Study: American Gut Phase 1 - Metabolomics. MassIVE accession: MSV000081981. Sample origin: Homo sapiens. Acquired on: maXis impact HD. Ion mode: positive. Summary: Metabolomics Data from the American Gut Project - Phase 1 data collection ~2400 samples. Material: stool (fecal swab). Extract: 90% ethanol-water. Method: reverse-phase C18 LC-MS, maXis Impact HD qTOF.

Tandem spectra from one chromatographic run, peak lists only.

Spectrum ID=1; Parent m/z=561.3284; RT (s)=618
561.3204 = 100; 559.3782 = 67; 559.5186 = 17; 515.3214 = 10; 118.0887 = 6; 162.1194 = 5
516.3304 = 4; 558.3883 = 4; 124.0898 = 4; 423.2599 = 4; 121.0983 = 4; 473.2750 = 4
109.0965 = 3; 158.0943 = 3; 180.1088 = 3; 531.3224 = 3; 225.9815 = 3; 457.2735 = 3
492.0385 = 3

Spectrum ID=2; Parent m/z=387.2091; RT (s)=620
341.1956 = 100; 385.2914 = 88; 385.2466 = 63; 95.0884 = 61; 133.0871 = 51; 266.2850 = 43

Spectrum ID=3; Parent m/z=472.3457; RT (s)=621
175.9492 = 100; 428.9677 = 86; 341.0108 = 81; 470.4036 = 70; 411.2411 = 65; 470.5586 = 62

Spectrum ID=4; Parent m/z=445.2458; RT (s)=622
443.3389 = 100; 399.2341 = 75; 281.1410 = 48; 169.1902 = 46; 409.2151 = 46; 427.3793 = 46
341.1389 = 45; 307.3033 = 42; 400.2531 = 39; 401.2269 = 35; 352.6771 = 24; 443.4452 = 24

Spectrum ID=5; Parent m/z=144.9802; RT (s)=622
121.9662 = 100; 144.9822 = 38; 131.9604 = 18; 132.9650 = 5

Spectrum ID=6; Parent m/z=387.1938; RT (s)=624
387.1992 = 100; 385.2557 = 13; 385.2903 = 11; 341.1898 = 10; 367.2425 = 6; 201.1084 = 4

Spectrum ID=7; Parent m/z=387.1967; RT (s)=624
385.2532 = 100; 114.0942 = 22; 341.1899 = 20; 168.0389 = 16; 371.2312 = 13

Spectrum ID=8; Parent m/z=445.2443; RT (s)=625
445.2434 = 100; 443.3412 = 24; 399.2364 = 14; 203.1016 = 6; 341.1849 = 5; 253.0339 = 5
443.2276 = 5; 296.1931 = 4; 217.1193 = 4; 387.2391 = 4

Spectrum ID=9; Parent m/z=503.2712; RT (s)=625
458.2850 = 100; 457.2805 = 88; 118.0812 = 69; 501.1720 = 58; 179.1115 = 54; 371.3380 = 46
459.3233 = 42; 401.9651 = 38; 455.3171 = 37; 488.4094 = 37; 437.2338 = 33; 473.2704 = 31

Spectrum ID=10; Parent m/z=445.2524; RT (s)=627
443.2994 = 100; 399.2316 = 30; 443.3487 = 28; 367.1674 = 19; 121.1038 = 18; 83.0826 = 17
387.2053 = 14; 443.2609 = 13

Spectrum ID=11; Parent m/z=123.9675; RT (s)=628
123.9640 = 100; 83.0573 = 54

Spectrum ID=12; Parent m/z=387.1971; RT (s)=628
387.2015 = 100; 385.2559 = 21; 384.3795 = 11; 211.0922 = 10; 341.1969 = 9; 377.2170 = 8
169.0809 = 6; 177.1116 = 5; 385.2224 = 5

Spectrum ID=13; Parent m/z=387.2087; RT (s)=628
385.2541 = 100; 385.2036 = 34; 371.2347 = 30; 342.1933 = 24; 207.9994 = 16; 366.3770 = 16
385.3673 = 14; 283.1486 = 14; 341.1953 = 11

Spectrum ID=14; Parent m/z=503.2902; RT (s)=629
503.2838 = 100; 501.3650 = 14; 457.2714 = 13; 443.3470 = 12; 501.3315 = 10; 370.2344 = 9
267.1487 = 8; 461.0052 = 7; 282.0485 = 6; 313.2057 = 6; 319.1278 = 6; 482.4078 = 6
399.2318 = 5; 489.2278 = 5; 500.3583 = 5; 501.0013 = 5; 437.1838 = 5; 486.4645 = 5

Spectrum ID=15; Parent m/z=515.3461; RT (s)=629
515.3505 = 100; 513.3284 = 10; 455.2121 = 8; 159.0833 = 8; 512.4939 = 8; 256.2711 = 7
469.3085 = 7; 115.0748 = 6; 141.0928 = 6; 265.8138 = 5; 359.1936 = 5; 473.2857 = 5
134.9565 = 5; 428.2759 = 5; 489.2153 = 4; 471.2986 = 4; 513.4441 = 4; 354.8174 = 4

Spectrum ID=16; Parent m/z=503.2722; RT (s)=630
501.3712 = 100; 457.2790 = 90; 501.2903 = 81; 400.9556 = 65; 387.2413 = 60; 399.2335 = 46
416.2274 = 42; 462.9890 = 42; 199.0434 = 37; 341.2188 = 37; 291.2153 = 35; 317.1143 = 35
500.9871 = 35

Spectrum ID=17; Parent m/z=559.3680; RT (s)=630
515.3278 = 100; 556.3687 = 75; 210.1169 = 54; 84.0453 = 44; 78.0167 = 41; 556.4086 = 41
513.3361 = 40; 183.0540 = 38; 516.3113 = 38; 427.2662 = 37; 469.3087 = 35; 493.3570 = 34
556.4514 = 34; 347.1497 = 32; 502.4058 = 32; 449.6971 = 31; 428.2360 = 29; 514.3793 = 28
247.2376 = 26; 357.1861 = 26; 411.2794 = 26; 457.2632 = 26; 555.3080 = 25

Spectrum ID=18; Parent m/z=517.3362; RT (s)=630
515.3561 = 100; 517.3350 = 22; 283.2672 = 7; 479.3156 = 6; 515.2727 = 6; 297.1628 = 4
98.9849 = 4
